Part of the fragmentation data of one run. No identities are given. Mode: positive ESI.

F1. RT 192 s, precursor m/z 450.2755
m/z 80.0552 intensité 12
m/z 87.0450 intensité 8
m/z 89.0597 intensité 65
m/z 102.0683 intensité 18
m/z 124.0813 intensité 20
m/z 133.0856 intensité 100
m/z 134.0881 intensité 8
m/z 146.0937 intensité 14
m/z 155.0988 intensité 37
m/z 177.1136 intensité 49
m/z 199.1248 intensité 17
m/z 221.1388 intensité 17
m/z 243.1521 intensité 6
m/z 450.2758 intensité 6

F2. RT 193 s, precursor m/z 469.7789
m/z 89.0605 intensité 50
m/z 133.0851 intensité 100
m/z 144.0753 intensité 32
m/z 155.1000 intensité 24
m/z 166.0895 intensité 85
m/z 177.1110 intensité 39
m/z 188.1039 intensité 52
m/z 199.1277 intensité 19
m/z 210.1145 intensité 43
m/z 221.1378 intensité 37
m/z 232.1270 intensité 34
m/z 254.1411 intensité 20
m/z 461.2693 intensité 89
m/z 467.2631 intensité 36

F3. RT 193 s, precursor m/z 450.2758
m/z 89.0596 intensité 90
m/z 102.0702 intensité 20
m/z 117.0903 intensité 8
m/z 124.0820 intensité 13
m/z 133.0855 intensité 100
m/z 146.0945 intensité 9
m/z 155.0990 intensité 36
m/z 168.1078 intensité 12
m/z 177.1131 intensité 79
m/z 195.1229 intensité 9
m/z 199.1265 intensité 31
m/z 221.1365 intensité 27
m/z 243.1519 intensité 17
m/z 265.1634 intensité 10

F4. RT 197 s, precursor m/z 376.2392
m/z 80.0546 intensité 29
m/z 89.0595 intensité 87
m/z 90.0647 intensité 16
m/z 102.0691 intensité 15
m/z 103.0771 intensité 13
m/z 111.0738 intensité 13
m/z 133.0846 intensité 100
m/z 151.0367 intensité 11
m/z 155.0985 intensité 31
m/z 162.1081 intensité 15
m/z 177.1117 intensité 34
m/z 202.1131 intensité 10
m/z 221.1420 intensité 10
m/z 376.2440 intensité 15

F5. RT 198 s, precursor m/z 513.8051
m/z 89.0608 intensité 75
m/z 133.0869 intensité 100
m/z 134.0888 intensité 21
m/z 144.0764 intensité 62
m/z 166.0886 intensité 54
m/z 177.1125 intensité 47
m/z 188.1022 intensité 35
m/z 210.1184 intensité 59
m/z 232.1303 intensité 77
m/z 254.1430 intensité 22
m/z 298.1652 intensité 20
m/z 502.8146 intensité 28
m/z 505.2910 intensité 100
m/z 505.7899 intensité 57

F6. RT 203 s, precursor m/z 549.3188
m/z 87.0457 intensité 24
m/z 89.0610 intensité 89
m/z 133.0864 intensité 100
m/z 144.0787 intensité 34
m/z 166.0885 intensité 83
m/z 177.1140 intensité 59
m/z 188.1020 intensité 68
m/z 221.1385 intensité 52
m/z 232.1275 intensité 46
m/z 243.1539 intensité 34
m/z 265.1654 intensité 30
m/z 276.1541 intensité 20
m/z 546.8414 intensité 22
m/z 547.3312 intensité 24

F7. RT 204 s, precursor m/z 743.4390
m/z 137.0597 intensité 1
m/z 167.0705 intensité 1
m/z 195.0306 intensité 1
m/z 420.1437 intensité 1
m/z 569.3562 intensité 1
m/z 591.2870 intensité 1
m/z 723.4628 intensité 1
m/z 740.2274 intensité 1
m/z 740.3224 intensité 1
m/z 740.4858 intensité 2
m/z 741.2687 intensité 3
m/z 741.3188 intensité 1
m/z 741.4255 intensité 2
m/z 743.4391 intensité 100

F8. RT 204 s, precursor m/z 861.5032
m/z 133.0848 intensité 3
m/z 163.0546 intensité 2
m/z 243.1048 intensité 2
m/z 371.2619 intensité 2
m/z 460.1393 intensité 2
m/z 537.1438 intensité 2
m/z 571.1836 intensité 2
m/z 644.3070 intensité 2
m/z 696.2881 intensité 2
m/z 844.3437 intensité 2
m/z 857.5496 intensité 7
m/z 858.5637 intensité 4
m/z 859.4935 intensité 2
m/z 861.5031 intensité 100

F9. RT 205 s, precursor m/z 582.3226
m/z 89.0573 intensité 5
m/z 133.0880 intensité 4
m/z 166.0912 intensité 3
m/z 184.0704 intensité 4
m/z 188.1055 intensité 3
m/z 232.1261 intensité 4
m/z 254.1416 intensité 6
m/z 571.3351 intensité 6
m/z 571.8264 intensité 4
m/z 572.3470 intensité 3
m/z 579.3153 intensité 8
m/z 579.8439 intensité 13
m/z 580.3414 intensité 7
m/z 582.3210 intensité 100

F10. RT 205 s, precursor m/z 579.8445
m/z 89.0611 intensité 85
m/z 133.0852 intensité 80
m/z 144.0779 intensité 37
m/z 177.1122 intensité 29
m/z 188.1041 intensité 20
m/z 209.0823 intensité 38
m/z 221.1425 intensité 21
m/z 232.1278 intensité 27
m/z 254.1408 intensité 56
m/z 339.1260 intensité 29
m/z 568.8540 intensité 21
m/z 571.3300 intensité 93
m/z 571.8293 intensité 47
m/z 579.8376 intensité 100

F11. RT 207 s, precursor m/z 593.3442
m/z 89.0595 intensité 81
m/z 133.0851 intensité 100
m/z 134.0881 intensité 16
m/z 144.0774 intensité 22
m/z 166.0900 intensité 26
m/z 177.1123 intensité 83
m/z 188.1019 intensité 29
m/z 210.1156 intensité 44
m/z 221.1408 intensité 23
m/z 232.1297 intensité 34
m/z 243.1513 intensité 19
m/z 254.1429 intensité 44
m/z 276.1583 intensité 23
m/z 593.3431 intensité 40

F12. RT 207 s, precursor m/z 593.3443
m/z 89.0589 intensité 43
m/z 107.0483 intensité 25
m/z 133.0483 intensité 29
m/z 133.0846 intensité 36
m/z 166.0895 intensité 27
m/z 177.1125 intensité 23
m/z 188.1044 intensité 28
m/z 210.1168 intensité 20
m/z 221.1394 intensité 20
m/z 283.1676 intensité 53
m/z 307.1706 intensité 100
m/z 349.1828 intensité 39
m/z 361.1742 intensité 21
m/z 373.1812 intensité 18

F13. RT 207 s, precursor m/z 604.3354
m/z 89.0606 intensité 5
m/z 133.0849 intensité 7
m/z 177.1091 intensité 6
m/z 188.1037 intensité 4
m/z 210.1177 intensité 4
m/z 221.1344 intensité 3
m/z 254.1442 intensité 4
m/z 276.1533 intensité 3
m/z 593.3411 intensité 4
m/z 593.8453 intensité 4
m/z 601.3278 intensité 12
m/z 601.8557 intensité 8
m/z 602.3580 intensité 10
m/z 604.3370 intensité 100

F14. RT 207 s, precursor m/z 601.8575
m/z 89.0586 intensité 30
m/z 133.0869 intensité 100
m/z 232.1253 intensité 43
m/z 254.1425 intensité 49
m/z 283.1687 intensité 25
m/z 444.1504 intensité 20
m/z 590.8687 intensité 45
m/z 591.3680 intensité 20
m/z 593.3467 intensité 84
m/z 593.8377 intensité 55
m/z 594.3505 intensité 39
m/z 594.8315 intensité 21
m/z 599.3809 intensité 37
m/z 601.8589 intensité 69

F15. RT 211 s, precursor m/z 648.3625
m/z 89.0585 intensité 12
m/z 133.0862 intensité 7
m/z 144.0770 intensité 5
m/z 166.0914 intensité 7
m/z 177.0564 intensité 4
m/z 177.1101 intensité 8
m/z 221.1434 intensité 4
m/z 278.0930 intensité 4
m/z 637.3721 intensité 20
m/z 637.8749 intensité 4
m/z 645.3536 intensité 8
m/z 645.8818 intensité 22
m/z 646.3870 intensité 14
m/z 648.3616 intensité 100

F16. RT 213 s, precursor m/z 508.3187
m/z 80.0529 intensité 13
m/z 89.0605 intensité 73
m/z 124.0782 intensité 16
m/z 133.0856 intensité 100
m/z 134.0894 intensité 10
m/z 146.0930 intensité 25
m/z 155.1000 intensité 30
m/z 168.1034 intensité 11
m/z 175.0943 intensité 15
m/z 177.1148 intensité 75
m/z 199.1201 intensité 26
m/z 206.1329 intensité 15
m/z 221.1365 intensité 17
m/z 505.2793 intensité 26

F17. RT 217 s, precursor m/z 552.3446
m/z 80.0532 intensité 21
m/z 89.0580 intensité 78
m/z 103.0735 intensité 22
m/z 117.0905 intensité 24
m/z 124.0805 intensité 24
m/z 133.0847 intensité 100
m/z 146.0939 intensité 35
m/z 153.1022 intensité 25
m/z 155.0974 intensité 23
m/z 177.1134 intensité 74
m/z 184.1210 intensité 27
m/z 199.1248 intensité 43
m/z 221.1372 intensité 46
m/z 549.2932 intensité 25

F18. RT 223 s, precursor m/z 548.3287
m/z 89.0605 intensité 100
m/z 102.0665 intensité 18
m/z 124.0792 intensité 20
m/z 133.0850 intensité 100
m/z 134.0901 intensité 31
m/z 144.0763 intensité 45
m/z 166.0890 intensité 38
m/z 177.1104 intensité 44
m/z 188.1041 intensité 62
m/z 210.1163 intensité 33
m/z 221.1398 intensité 20
m/z 232.1289 intensité 18
m/z 261.1551 intensité 21
m/z 545.3040 intensité 27

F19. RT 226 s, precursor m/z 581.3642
m/z 80.0599 intensité 18
m/z 89.0595 intensité 100
m/z 131.0753 intensité 21
m/z 133.0867 intensité 74
m/z 155.1011 intensité 17
m/z 177.1140 intensité 78
m/z 184.0737 intensité 94
m/z 191.1261 intensité 21
m/z 221.1418 intensité 45
m/z 228.1543 intensité 21
m/z 578.3077 intensité 26
m/z 578.8366 intensité 19
m/z 579.3482 intensité 52
m/z 579.8556 intensité 16

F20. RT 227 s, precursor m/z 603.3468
m/z 89.0613 intensité 18
m/z 117.0937 intensité 5
m/z 133.0863 intensité 5
m/z 155.1005 intensité 7
m/z 168.1111 intensité 7
m/z 177.1086 intensité 9
m/z 206.1289 intensité 6
m/z 261.1273 intensité 6
m/z 261.1581 intensité 7
m/z 600.3357 intensité 16
m/z 600.8599 intensité 18
m/z 601.3365 intensité 51
m/z 601.6730 intensité 38
m/z 603.3462 intensité 100

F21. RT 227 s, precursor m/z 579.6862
m/z 87.0414 intensité 26
m/z 89.0595 intensité 34
m/z 133.0848 intensité 100
m/z 146.0947 intensité 17
m/z 155.0987 intensité 37
m/z 177.1118 intensité 47
m/z 184.0717 intensité 18
m/z 195.0958 intensité 15
m/z 199.1288 intensité 16
m/z 221.1382 intensité 24
m/z 267.1562 intensité 16
m/z 349.1970 intensité 20
m/z 351.1661 intensité 15
m/z 577.3270 intensité 18

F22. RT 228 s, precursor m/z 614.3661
m/z 89.0602 intensité 70
m/z 117.0927 intensité 18
m/z 133.0853 intensité 100
m/z 166.0886 intensité 25
m/z 177.1121 intensité 60
m/z 184.0719 intensité 19
m/z 188.1033 intensité 23
m/z 210.1247 intensité 26
m/z 221.1383 intensité 24
m/z 254.1410 intensité 20
m/z 495.2654 intensité 18
m/z 610.8389 intensité 42
m/z 611.3351 intensité 26
m/z 611.3809 intensité 26

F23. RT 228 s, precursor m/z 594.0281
m/z 89.0610 intensité 64
m/z 102.0675 intensité 37
m/z 124.0792 intensité 27
m/z 133.0864 intensité 100
m/z 155.0984 intensité 41
m/z 177.1086 intensité 21
m/z 184.0742 intensité 19
m/z 190.1274 intensité 17
m/z 199.1249 intensité 23
m/z 210.1200 intensité 16
m/z 221.1398 intensité 90
m/z 417.1575 intensité 16
m/z 591.3085 intensité 18
m/z 592.3564 intensité 19

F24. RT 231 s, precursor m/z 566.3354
m/z 89.0584 intensité 10
m/z 133.0889 intensité 4
m/z 177.1134 intensité 11
m/z 184.1250 intensité 5
m/z 191.1342 intensité 4
m/z 217.1265 intensité 5
m/z 221.1312 intensité 5
m/z 228.1431 intensité 4
m/z 295.0978 intensité 4
m/z 563.3168 intensité 17
m/z 563.3851 intensité 5
m/z 563.8212 intensité 6
m/z 564.3569 intensité 6
m/z 566.3271 intensité 100

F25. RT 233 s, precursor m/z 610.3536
m/z 133.0841 intensité 29
m/z 175.1153 intensité 6
m/z 184.0704 intensité 10
m/z 253.1518 intensité 9
m/z 263.0945 intensité 8
m/z 295.1505 intensité 8
m/z 353.1079 intensité 10
m/z 385.1257 intensité 12
m/z 417.1626 intensité 8
m/z 607.3391 intensité 20
m/z 607.8688 intensité 17
m/z 608.3124 intensité 8
m/z 608.3776 intensité 10
m/z 610.3535 intensité 100

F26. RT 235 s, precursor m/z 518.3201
m/z 87.0442 intensité 16
m/z 89.0617 intensité 100
m/z 101.0580 intensité 16
m/z 102.0684 intensité 22
m/z 124.0816 intensité 20
m/z 133.0856 intensité 63
m/z 146.0955 intensité 20
m/z 151.0811 intensité 17
m/z 155.1014 intensité 23
m/z 158.0939 intensité 21
m/z 166.0891 intensité 27
m/z 177.1123 intensité 61
m/z 199.1214 intensité 15
m/z 221.1458 intensité 21

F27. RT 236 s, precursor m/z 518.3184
m/z 87.0466 intensité 40
m/z 89.0585 intensité 63
m/z 131.0690 intensité 27
m/z 133.0856 intensité 100
m/z 146.0938 intensité 24
m/z 147.1019 intensité 32
m/z 151.0830 intensité 37
m/z 155.0991 intensité 46
m/z 177.1116 intensité 44
m/z 188.1035 intensité 28
m/z 195.1105 intensité 61
m/z 283.1588 intensité 26
m/z 515.2941 intensité 37
m/z 516.2965 intensité 26

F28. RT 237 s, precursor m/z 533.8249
m/z 80.0554 intensité 27
m/z 89.0603 intensité 100
m/z 124.0806 intensité 41
m/z 131.0697 intensité 22
m/z 133.0835 intensité 92
m/z 147.1012 intensité 24
m/z 155.0980 intensité 47
m/z 177.1117 intensité 38
m/z 191.1319 intensité 23
m/z 199.1270 intensité 27
m/z 221.1410 intensité 41
m/z 243.1544 intensité 22
m/z 531.3002 intensité 52
m/z 532.2986 intensité 22

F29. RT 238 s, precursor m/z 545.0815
m/z 80.0546 intensité 18
m/z 89.0605 intensité 84
m/z 102.0669 intensité 49
m/z 111.0744 intensité 17
m/z 124.0815 intensité 42
m/z 131.0736 intensité 14
m/z 133.0851 intensité 90
m/z 144.0789 intensité 16
m/z 146.0927 intensité 21
m/z 155.0988 intensité 22
m/z 177.1136 intensité 100
m/z 199.1254 intensité 22
m/z 221.1380 intensité 40
m/z 543.3121 intensité 17

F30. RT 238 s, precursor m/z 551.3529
m/z 87.0450 intensité 22
m/z 89.0625 intensité 42
m/z 102.0678 intensité 34
m/z 124.0807 intensité 24
m/z 133.0849 intensité 100
m/z 146.0936 intensité 41
m/z 166.0893 intensité 33
m/z 177.1110 intensité 56
m/z 199.1239 intensité 31
m/z 265.1634 intensité 25
m/z 349.1996 intensité 24
m/z 548.3000 intensité 32
m/z 549.2814 intensité 39
m/z 549.3192 intensité 66

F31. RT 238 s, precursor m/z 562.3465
m/z 89.0588 intensité 100
m/z 102.0685 intensité 17
m/z 133.0870 intensité 67
m/z 144.0753 intensité 28
m/z 146.0911 intensité 19
m/z 155.0985 intensité 36
m/z 166.0932 intensité 24
m/z 177.1114 intensité 51
m/z 180.1014 intensité 17
m/z 190.1206 intensité 26
m/z 221.1356 intensité 20
m/z 524.2994 intensité 14
m/z 559.3297 intensité 21
m/z 560.3270 intensité 22

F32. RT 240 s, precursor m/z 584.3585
m/z 89.0606 intensité 100
m/z 102.0673 intensité 25
m/z 124.0810 intensité 71
m/z 133.0852 intensité 98
m/z 144.0824 intensité 26
m/z 166.0903 intensité 40
m/z 177.1131 intensité 63
m/z 188.1040 intensité 31
m/z 199.1279 intensité 26
m/z 409.1756 intensité 21
m/z 558.0129 intensité 24
m/z 581.3008 intensité 23
m/z 581.3330 intensité 32
m/z 581.3644 intensité 57

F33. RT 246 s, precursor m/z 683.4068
m/z 87.0449 intensité 30
m/z 89.0612 intensité 31
m/z 133.0848 intensité 31
m/z 177.1056 intensité 44
m/z 221.1425 intensité 26
m/z 347.1843 intensité 20
m/z 351.2101 intensité 20
m/z 595.3054 intensité 19
m/z 672.4059 intensité 19
m/z 680.3942 intensité 69
m/z 680.9203 intensité 26
m/z 681.3644 intensité 70
m/z 681.4183 intensité 63
m/z 683.4013 intensité 100

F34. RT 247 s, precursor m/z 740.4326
m/z 88.0452 intensité 4
m/z 89.0574 intensité 6
m/z 137.0609 intensité 5
m/z 145.0914 intensité 4
m/z 184.0723 intensité 100
m/z 233.1476 intensité 4
m/z 276.1332 intensité 4
m/z 287.1530 intensité 4
m/z 458.6861 intensité 4
m/z 533.2858 intensité 5
m/z 548.1058 intensité 5
m/z 721.3062 intensité 4
m/z 737.4557 intensité 5
m/z 740.4348 intensité 38

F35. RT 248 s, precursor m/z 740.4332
m/z 113.0586 intensité 12
m/z 124.9999 intensité 11
m/z 184.0722 intensité 100
m/z 185.0775 intensité 27
m/z 194.9331 intensité 9
m/z 394.1295 intensité 10
m/z 455.2214 intensité 14
m/z 471.1982 intensité 12
m/z 483.3622 intensité 10
m/z 715.1342 intensité 9
m/z 737.4619 intensité 15
m/z 738.4026 intensité 16
m/z 738.5170 intensité 14
m/z 740.4323 intensité 67

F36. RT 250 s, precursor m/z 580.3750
m/z 89.0608 intensité 100
m/z 102.0701 intensité 14
m/z 124.0836 intensité 31
m/z 133.0866 intensité 34
m/z 137.0643 intensité 25
m/z 139.0477 intensité 17
m/z 155.1010 intensité 19
m/z 177.1102 intensité 43
m/z 309.2021 intensité 14
m/z 397.2178 intensité 13
m/z 437.2456 intensité 20
m/z 463.2661 intensité 14
m/z 577.3445 intensité 67
m/z 578.3380 intensité 23

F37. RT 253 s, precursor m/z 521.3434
m/z 107.0870 intensité 8
m/z 123.0411 intensité 6
m/z 133.0851 intensité 26
m/z 147.1021 intensité 11
m/z 175.1078 intensité 6
m/z 177.1125 intensité 21
m/z 190.1321 intensité 8
m/z 239.1479 intensité 7
m/z 322.1779 intensité 7
m/z 362.1864 intensité 7
m/z 505.3672 intensité 7
m/z 518.3022 intensité 12
m/z 518.8002 intensité 20
m/z 519.3286 intensité 100

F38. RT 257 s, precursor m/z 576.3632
m/z 89.0645 intensité 50
m/z 102.0682 intensité 48
m/z 133.0848 intensité 73
m/z 177.1091 intensité 38
m/z 221.1393 intensité 64
m/z 249.1514 intensité 43
m/z 266.1386 intensité 55
m/z 321.2055 intensité 50
m/z 410.2271 intensité 48
m/z 461.2885 intensité 40
m/z 548.3306 intensité 43
m/z 550.3122 intensité 42
m/z 573.3287 intensité 100
m/z 574.3321 intensité 50

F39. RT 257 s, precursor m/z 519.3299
m/z 89.0609 intensité 16
m/z 115.0754 intensité 17
m/z 116.0802 intensité 16
m/z 133.0856 intensité 70
m/z 155.0942 intensité 17
m/z 168.1092 intensité 16
m/z 175.1136 intensité 18
m/z 267.1620 intensité 16
m/z 319.1654 intensité 15
m/z 399.1772 intensité 16
m/z 516.9520 intensité 17
m/z 517.2719 intensité 51
m/z 517.3146 intensité 77
m/z 519.3233 intensité 100

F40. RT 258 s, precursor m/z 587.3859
m/z 87.0457 intensité 48
m/z 89.0606 intensité 100
m/z 102.0693 intensité 53
m/z 131.0722 intensité 49
m/z 133.0867 intensité 79
m/z 146.0924 intensité 51
m/z 153.0805 intensité 40
m/z 177.1108 intensité 88
m/z 184.0781 intensité 49
m/z 217.1222 intensité 65
m/z 221.1293 intensité 37
m/z 235.1566 intensité 40
m/z 277.1034 intensité 40
m/z 585.3331 intensité 69

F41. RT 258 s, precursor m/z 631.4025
m/z 89.0613 intensité 100
m/z 133.0865 intensité 73
m/z 177.1149 intensité 38
m/z 190.1289 intensité 44
m/z 221.1455 intensité 30
m/z 331.1668 intensité 42
m/z 335.1741 intensité 41
m/z 351.2072 intensité 34
m/z 365.1960 intensité 33
m/z 379.2580 intensité 37
m/z 515.2943 intensité 30
m/z 628.3328 intensité 48
m/z 629.3664 intensité 83
m/z 629.4434 intensité 34

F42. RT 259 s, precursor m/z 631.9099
m/z 89.0626 intensité 80
m/z 115.0752 intensité 30
m/z 133.0841 intensité 39
m/z 173.1122 intensité 31
m/z 177.1125 intensité 100
m/z 191.1281 intensité 43
m/z 219.1192 intensité 44
m/z 347.1343 intensité 30
m/z 351.2024 intensité 28
m/z 351.2294 intensité 28
m/z 353.2231 intensité 37
m/z 628.8680 intensité 36
m/z 629.3158 intensité 59
m/z 630.3712 intensité 34

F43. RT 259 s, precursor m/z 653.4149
m/z 87.0446 intensité 47
m/z 89.0593 intensité 37
m/z 131.0740 intensité 48
m/z 133.0845 intensité 36
m/z 177.1150 intensité 92
m/z 191.1304 intensité 44
m/z 323.1776 intensité 38
m/z 329.2443 intensité 44
m/z 351.2138 intensité 47
m/z 473.2931 intensité 40
m/z 639.3599 intensité 37
m/z 650.3624 intensité 58
m/z 650.8715 intensité 59
m/z 651.3657 intensité 100

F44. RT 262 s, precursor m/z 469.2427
m/z 89.0610 intensité 17
m/z 99.0439 intensité 14
m/z 101.0599 intensité 13
m/z 109.1034 intensité 14
m/z 249.1680 intensité 16
m/z 283.1523 intensité 23
m/z 289.1525 intensité 14
m/z 342.6740 intensité 13
m/z 420.7744 intensité 12
m/z 448.2433 intensité 17
m/z 451.3092 intensité 21
m/z 467.2194 intensité 18
m/z 467.2639 intensité 16
m/z 469.2405 intensité 100

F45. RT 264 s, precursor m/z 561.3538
m/z 89.0584 intensité 31
m/z 115.0741 intensité 27
m/z 133.0880 intensité 100
m/z 147.0805 intensité 36
m/z 173.1172 intensité 35
m/z 177.1203 intensité 26
m/z 222.1477 intensité 30
m/z 269.8150 intensité 32
m/z 351.8591 intensité 30
m/z 379.2174 intensité 34
m/z 532.3087 intensité 27
m/z 558.3256 intensité 44
m/z 558.3606 intensité 45
m/z 559.3306 intensité 99

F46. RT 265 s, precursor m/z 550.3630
m/z 89.0593 intensité 33
m/z 115.0735 intensité 48
m/z 125.0955 intensité 28
m/z 133.0853 intensité 99
m/z 177.1103 intensité 38
m/z 184.0725 intensité 39
m/z 191.1277 intensité 25
m/z 213.1349 intensité 30
m/z 475.0983 intensité 31
m/z 547.2864 intensité 58
m/z 547.3622 intensité 100
m/z 547.8055 intensité 33
m/z 548.3223 intensité 42
m/z 548.3626 intensité 27

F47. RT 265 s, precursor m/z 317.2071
m/z 95.0843 intensité 11
m/z 105.0692 intensité 8
m/z 109.0629 intensité 8
m/z 136.0647 intensité 9
m/z 137.0981 intensité 13
m/z 155.1060 intensité 11
m/z 252.1358 intensité 8
m/z 255.2142 intensité 13
m/z 277.1543 intensité 10
m/z 281.1785 intensité 10
m/z 295.0426 intensité 11
m/z 297.2126 intensité 10
m/z 315.1353 intensité 13
m/z 317.2076 intensité 100

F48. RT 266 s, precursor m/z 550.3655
m/z 125.0814 intensité 29
m/z 133.0771 intensité 36
m/z 168.1054 intensité 27
m/z 177.1116 intensité 35
m/z 184.0747 intensité 24
m/z 190.1167 intensité 27
m/z 224.1332 intensité 33
m/z 233.1377 intensité 25
m/z 393.2251 intensité 27
m/z 535.3020 intensité 25
m/z 547.2745 intensité 27
m/z 547.3262 intensité 61
m/z 547.3665 intensité 100
m/z 548.3718 intensité 59

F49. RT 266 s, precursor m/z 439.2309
m/z 93.0716 intensité 6
m/z 125.0977 intensité 6
m/z 153.1286 intensité 8
m/z 156.0126 intensité 6
m/z 166.0936 intensité 5
m/z 203.1003 intensité 5
m/z 264.1529 intensité 5
m/z 285.0251 intensité 8
m/z 312.1230 intensité 6
m/z 423.1274 intensité 5
m/z 436.2720 intensité 18
m/z 437.2539 intensité 13
m/z 437.2920 intensité 14
m/z 439.2317 intensité 100

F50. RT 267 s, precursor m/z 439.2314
m/z 125.0958 intensité 4
m/z 163.1133 intensité 4
m/z 177.1153 intensité 4
m/z 227.1238 intensité 5
m/z 285.0228 intensité 14
m/z 294.1138 intensité 9
m/z 312.1292 intensité 19
m/z 423.1267 intensité 8
m/z 436.2816 intensité 5
m/z 437.1899 intensité 7
m/z 437.2283 intensité 6
m/z 437.2646 intensité 13
m/z 437.2821 intensité 13
m/z 439.2309 intensité 100

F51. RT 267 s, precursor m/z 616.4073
m/z 133.0881 intensité 57
m/z 227.9213 intensité 48
m/z 247.9294 intensité 54
m/z 267.9422 intensité 58
m/z 269.9390 intensité 67
m/z 287.9465 intensité 47
m/z 289.9401 intensité 68
m/z 331.9524 intensité 100
m/z 393.9745 intensité 64
m/z 413.9773 intensité 45
m/z 455.9871 intensité 68
m/z 475.9898 intensité 67
m/z 540.0021 intensité 94
m/z 558.0144 intensité 81

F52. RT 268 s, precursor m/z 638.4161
m/z 87.0445 intensité 57
m/z 89.0599 intensité 100
m/z 125.0965 intensité 54
m/z 133.0921 intensité 44
m/z 147.1000 intensité 63
m/z 177.1111 intensité 47
m/z 231.1624 intensité 63
m/z 242.2634 intensité 76
m/z 289.1596 intensité 39
m/z 333.2042 intensité 39
m/z 556.5186 intensité 42
m/z 635.3879 intensité 70
m/z 635.8810 intensité 64
m/z 636.3732 intensité 67

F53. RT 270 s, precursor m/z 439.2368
m/z 89.0591 intensité 34
m/z 101.0691 intensité 26
m/z 177.1125 intensité 24
m/z 183.1127 intensité 28
m/z 194.0246 intensité 35
m/z 219.1311 intensité 30
m/z 285.0240 intensité 31
m/z 294.1121 intensité 100
m/z 312.1223 intensité 46
m/z 401.1619 intensité 28
m/z 405.3086 intensité 26
m/z 423.1216 intensité 45
m/z 437.1997 intensité 26
m/z 437.2514 intensité 63

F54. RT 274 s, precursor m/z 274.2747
m/z 88.0757 intensité 5
m/z 106.0811 intensité 7
m/z 113.0548 intensité 5
m/z 127.1116 intensité 5
m/z 133.0847 intensité 11
m/z 157.0192 intensité 9
m/z 170.0220 intensité 6
m/z 203.0961 intensité 5
m/z 231.0867 intensité 5
m/z 231.1337 intensité 8
m/z 236.8813 intensité 6
m/z 243.1609 intensité 5
m/z 253.0229 intensité 7
m/z 274.2722 intensité 100

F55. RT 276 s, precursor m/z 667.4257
m/z 87.0443 intensité 51
m/z 89.0604 intensité 100
m/z 133.0895 intensité 64
m/z 173.0992 intensité 65
m/z 177.1089 intensité 93
m/z 227.1486 intensité 45
m/z 300.0722 intensité 45
m/z 323.2038 intensité 56
m/z 663.7253 intensité 43
m/z 664.4007 intensité 71
m/z 664.4330 intensité 48
m/z 664.9419 intensité 50
m/z 665.3484 intensité 51
m/z 665.4178 intensité 81

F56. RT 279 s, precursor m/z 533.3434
m/z 89.0591 intensité 68
m/z 93.0713 intensité 38
m/z 147.1008 intensité 29
m/z 159.1002 intensité 29
m/z 173.1203 intensité 26
m/z 177.1113 intensité 30
m/z 184.0730 intensité 67
m/z 252.1289 intensité 27
m/z 319.1436 intensité 28
m/z 417.2102 intensité 31
m/z 530.9812 intensité 29
m/z 531.2893 intensité 100
m/z 531.3268 intensité 48
m/z 531.3694 intensité 73

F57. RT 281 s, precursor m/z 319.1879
m/z 109.1008 intensité 17
m/z 153.0191 intensité 10
m/z 187.1466 intensité 10
m/z 255.2082 intensité 19
m/z 257.2633 intensité 10
m/z 269.1392 intensité 11
m/z 271.1691 intensité 9
m/z 273.2184 intensité 16
m/z 274.2188 intensité 10
m/z 299.1234 intensité 10
m/z 301.2163 intensité 19
m/z 303.1970 intensité 13
m/z 317.2131 intensité 11
m/z 319.1890 intensité 100

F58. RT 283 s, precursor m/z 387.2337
m/z 147.1136 intensité 6
m/z 149.1365 intensité 7
m/z 218.1005 intensité 6
m/z 221.1459 intensité 9
m/z 247.0645 intensité 10
m/z 301.1782 intensité 8
m/z 305.1044 intensité 6
m/z 307.1498 intensité 9
m/z 311.1375 intensité 6
m/z 311.1968 intensité 7
m/z 369.2787 intensité 10
m/z 385.1644 intensité 8
m/z 385.2180 intensité 8
m/z 387.2391 intensité 100

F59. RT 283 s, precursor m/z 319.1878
m/z 143.0826 intensité 4
m/z 217.1623 intensité 4
m/z 218.1595 intensité 4
m/z 221.1406 intensité 4
m/z 225.0978 intensité 7
m/z 273.2196 intensité 6
m/z 289.1393 intensité 4
m/z 291.1578 intensité 4
m/z 297.1588 intensité 4
m/z 304.1511 intensité 4
m/z 309.6828 intensité 5
m/z 317.1375 intensité 7
m/z 317.2056 intensité 12
m/z 319.1900 intensité 100

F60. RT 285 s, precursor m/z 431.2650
m/z 109.1026 intensité 7
m/z 197.1282 intensité 5
m/z 209.1514 intensité 4
m/z 216.0278 intensité 4
m/z 244.1148 intensité 5
m/z 249.1138 intensité 5
m/z 289.0991 intensité 5
m/z 303.1631 intensité 6
m/z 310.3062 intensité 4
m/z 317.2075 intensité 4
m/z 404.9794 intensité 4
m/z 414.2471 intensité 4
m/z 429.2727 intensité 11
m/z 431.2667 intensité 100
